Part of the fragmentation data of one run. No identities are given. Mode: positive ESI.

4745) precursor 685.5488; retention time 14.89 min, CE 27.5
mz,intensity
678.090,32
426.316,34
175.978,31
91.950,100

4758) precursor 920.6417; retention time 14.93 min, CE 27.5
mz,intensity
835.658,24
776.597,65
652.602,100
397.441,12
165.916,9
146.983,19
91.952,46
86.097,33

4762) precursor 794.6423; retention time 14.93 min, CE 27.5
mz,intensity
336.357,4
264.271,10
184.074,100
91.954,11
91.948,7
86.097,5
64.916,4

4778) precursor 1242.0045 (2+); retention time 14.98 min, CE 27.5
mz,intensity
836.671,19
835.670,48
777.600,24
776.595,90
653.607,26
652.602,100

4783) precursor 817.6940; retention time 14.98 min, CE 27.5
mz,intensity
185.078,15
184.074,100
86.097,4

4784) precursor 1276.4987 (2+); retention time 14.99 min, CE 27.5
mz,intensity
1682.834,5
1107.423,4
836.675,20
835.668,66
777.600,27
776.733,7
776.596,100
653.607,28
652.603,96
605.404,4
324.317,3
231.724,4
192.937,3

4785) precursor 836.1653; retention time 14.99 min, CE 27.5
mz,intensity
777.593,7
776.596,26
653.607,29
652.602,100
612.610,4
146.982,30
91.953,8
86.097,33

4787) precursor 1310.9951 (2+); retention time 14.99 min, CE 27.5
mz,intensity
1499.348,12
836.674,49
835.669,99
777.602,66
776.590,87
653.609,44
652.603,100
501.081,11
411.182,9
303.662,9
295.497,8

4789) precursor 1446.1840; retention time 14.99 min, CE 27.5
mz,intensity
1248.362,20
1068.545,17
844.905,17
835.655,21
799.489,18
776.591,71
653.602,18
652.596,100
525.322,17
388.319,18
216.246,15
201.783,15
148.136,14

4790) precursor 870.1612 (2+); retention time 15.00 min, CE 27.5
mz,intensity
820.825,58
701.370,52
449.666,42
406.608,47
284.946,38
273.140,41
226.032,41
201.978,37
184.073,100
165.686,31

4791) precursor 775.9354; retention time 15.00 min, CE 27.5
mz,intensity
352.065,7
302.062,6
301.059,14
300.064,12
299.063,15
297.101,5
296.106,5
295.105,7
291.733,3
242.094,4
241.093,25
240.097,23
239.117,3
239.096,45
227.041,17
226.045,11
225.044,24
223.084,4
222.086,6
221.085,10
185.078,12
184.074,100
169.053,5
168.057,8
167.056,29
149.046,9
91.955,5
91.949,6
91.058,11
86.097,4
73.047,3

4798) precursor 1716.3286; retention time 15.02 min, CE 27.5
mz,intensity
971.844,28
854.160,24
835.670,35
776.595,77
685.486,23
652.598,100
432.576,22
355.239,17
323.150,17
319.889,20
318.868,20
310.128,17
215.313,17
155.589,11
143.621,12
143.421,14
133.840,12
119.644,10

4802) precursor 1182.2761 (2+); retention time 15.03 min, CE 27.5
mz,intensity
1528.910,21
1200.817,71
1199.818,66
835.666,42
777.601,26
776.598,100
653.603,35
652.604,95
377.784,14
303.158,13
201.633,14
184.074,11
182.504,10

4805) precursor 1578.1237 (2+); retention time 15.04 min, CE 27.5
mz,intensity
2735.449,42
1803.026,45
1773.987,33
1277.070,39
1254.923,33
1200.815,36
1199.823,49
844.739,32
835.672,75
776.594,93
652.602,100
486.541,28
275.920,21
223.427,22

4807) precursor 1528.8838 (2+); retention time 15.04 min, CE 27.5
mz,intensity
1829.831,23
1696.997,23
1199.806,100
969.377,20
809.668,20
776.594,31
653.606,27
652.594,24
560.206,18
537.098,19
528.408,16
450.515,20
287.848,15

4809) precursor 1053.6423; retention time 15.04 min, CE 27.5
mz,intensity
835.660,27
776.589,70
758.795,25
652.599,100
416.911,23
206.965,20
91.955,25
91.949,41

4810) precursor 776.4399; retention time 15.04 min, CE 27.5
mz,intensity
652.601,61
352.060,45
301.060,40
300.063,15
299.062,31
242.093,19
241.093,55
240.097,40
239.096,73
227.041,44
226.044,31
225.044,43
222.085,12
221.085,12
185.078,31
184.074,100
169.053,29
167.056,46
149.045,17
146.982,31
91.952,46
91.058,32
91.031,9

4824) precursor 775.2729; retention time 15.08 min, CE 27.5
mz,intensity
669.418,3
441.460,3
302.064,4
301.061,13
300.064,10
299.065,9
297.102,5
295.104,5
242.095,3
241.091,14
240.097,21
239.096,43
227.043,6
226.044,13
225.043,23
221.086,6
185.078,6
184.074,100
168.058,5
167.055,19
149.046,8
91.951,11
91.058,10

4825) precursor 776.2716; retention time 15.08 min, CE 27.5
mz,intensity
652.607,16
420.390,9
352.062,13
310.122,7
301.060,14
299.063,9
241.094,25
240.097,22
239.096,37
227.042,17
226.044,12
225.044,19
185.078,14
184.074,100
167.056,27
121.857,6
114.074,6
91.950,20
91.058,13
86.097,6

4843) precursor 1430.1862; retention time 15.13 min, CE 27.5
mz,intensity
857.035,20
809.643,29
750.582,73
626.586,100
385.151,18
146.982,31

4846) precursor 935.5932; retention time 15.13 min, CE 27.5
mz,intensity
789.709,28
750.574,75
626.584,100
342.035,28
210.189,27
193.021,29
91.953,63
91.948,39
64.972,25

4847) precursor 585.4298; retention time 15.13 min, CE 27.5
mz,intensity
585.428,100
158.061,27
149.097,51
112.071,26
91.952,92
60.083,24

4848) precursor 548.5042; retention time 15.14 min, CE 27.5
mz,intensity
252.671,88
231.927,93
189.476,83
167.244,91
91.846,94
90.562,79
85.331,83
80.617,100
58.368,84

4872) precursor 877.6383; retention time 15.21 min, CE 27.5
mz,intensity
809.650,18
750.581,73
626.587,100
185.078,4
184.074,20
146.982,18
91.950,6
86.097,28

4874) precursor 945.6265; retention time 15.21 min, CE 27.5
mz,intensity
809.652,20
750.576,58
633.077,6
626.587,100
461.922,6
384.181,5
176.943,5
146.982,14
138.100,5
91.954,12
91.948,11
86.097,27

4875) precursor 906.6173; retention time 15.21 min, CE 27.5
mz,intensity
901.993,11
838.629,23
779.560,31
755.374,12
655.561,66
633.585,30
336.336,13
160.209,9
146.982,100
142.127,10
125.115,9
97.934,10
91.955,18
91.949,25
86.097,28

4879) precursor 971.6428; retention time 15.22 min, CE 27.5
mz,intensity
824.356,18
776.592,45
652.600,100
532.362,14
113.027,13
91.954,42
86.097,17
80.938,12

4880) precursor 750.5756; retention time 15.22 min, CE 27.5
mz,intensity
626.585,100
558.658,32
249.194,32
242.237,30
184.074,30
146.983,31
131.113,27
91.954,48
91.949,37
80.037,23
77.961,26
59.968,23

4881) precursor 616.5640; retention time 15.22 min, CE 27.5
mz,intensity
616.566,100
284.068,16
223.766,15
214.223,14
147.943,14
138.180,15
91.952,38

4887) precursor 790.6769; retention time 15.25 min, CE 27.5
mz,intensity
185.077,3
184.074,100
86.097,3

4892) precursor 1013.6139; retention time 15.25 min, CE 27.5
mz,intensity
809.649,46
750.577,100
654.558,18
653.555,13
626.588,73
577.801,11
176.814,11
146.982,18
91.951,49
86.097,15
79.986,11

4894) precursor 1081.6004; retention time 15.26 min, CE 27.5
mz,intensity
1073.703,15
993.992,16
809.647,42
750.580,100
709.542,18
626.585,69
359.769,15
91.951,79

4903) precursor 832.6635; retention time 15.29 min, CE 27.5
mz,intensity
832.667,100
791.354,1
652.610,1
184.075,1
91.950,1

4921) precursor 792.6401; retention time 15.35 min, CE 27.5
mz,intensity
282.280,10
264.269,100
252.269,9
184.074,10

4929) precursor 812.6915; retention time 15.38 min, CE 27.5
mz,intensity
649.861,4
629.547,7
607.563,7
523.921,3
265.274,5
264.269,7
185.078,5
184.110,3
184.074,100
146.982,31
107.995,3
91.949,11
87.003,3
86.097,12
86.016,4

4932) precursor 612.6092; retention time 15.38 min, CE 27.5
mz,intensity
465.321,9
397.186,9
354.117,9
316.380,10
264.270,100
91.955,17
91.949,18

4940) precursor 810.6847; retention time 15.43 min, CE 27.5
mz,intensity
751.583,19
627.594,57
626.584,11
518.235,3
378.672,3
346.132,3
300.716,3
264.270,28
184.074,100
146.982,25
91.954,10
91.947,5
86.097,28
60.081,3

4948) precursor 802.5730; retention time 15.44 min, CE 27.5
mz,intensity
802.572,32
723.189,4
634.488,4
553.720,3
436.945,3
249.915,3
211.108,3
201.178,4
186.079,5
185.077,14
184.074,100
167.980,11
152.107,3
91.953,8
91.948,6
89.984,4
85.012,3

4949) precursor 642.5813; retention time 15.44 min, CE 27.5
mz,intensity
642.582,100
542.358,8
524.310,9
366.393,7
285.189,7
91.953,22
91.948,12
80.103,6
62.994,5

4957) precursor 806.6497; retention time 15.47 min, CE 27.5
mz,intensity
806.651,100
626.593,1
387.292,1
184.074,2
91.954,1

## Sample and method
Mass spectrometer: Thermo Q Exactive Orbitrap
Run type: pooled QC
This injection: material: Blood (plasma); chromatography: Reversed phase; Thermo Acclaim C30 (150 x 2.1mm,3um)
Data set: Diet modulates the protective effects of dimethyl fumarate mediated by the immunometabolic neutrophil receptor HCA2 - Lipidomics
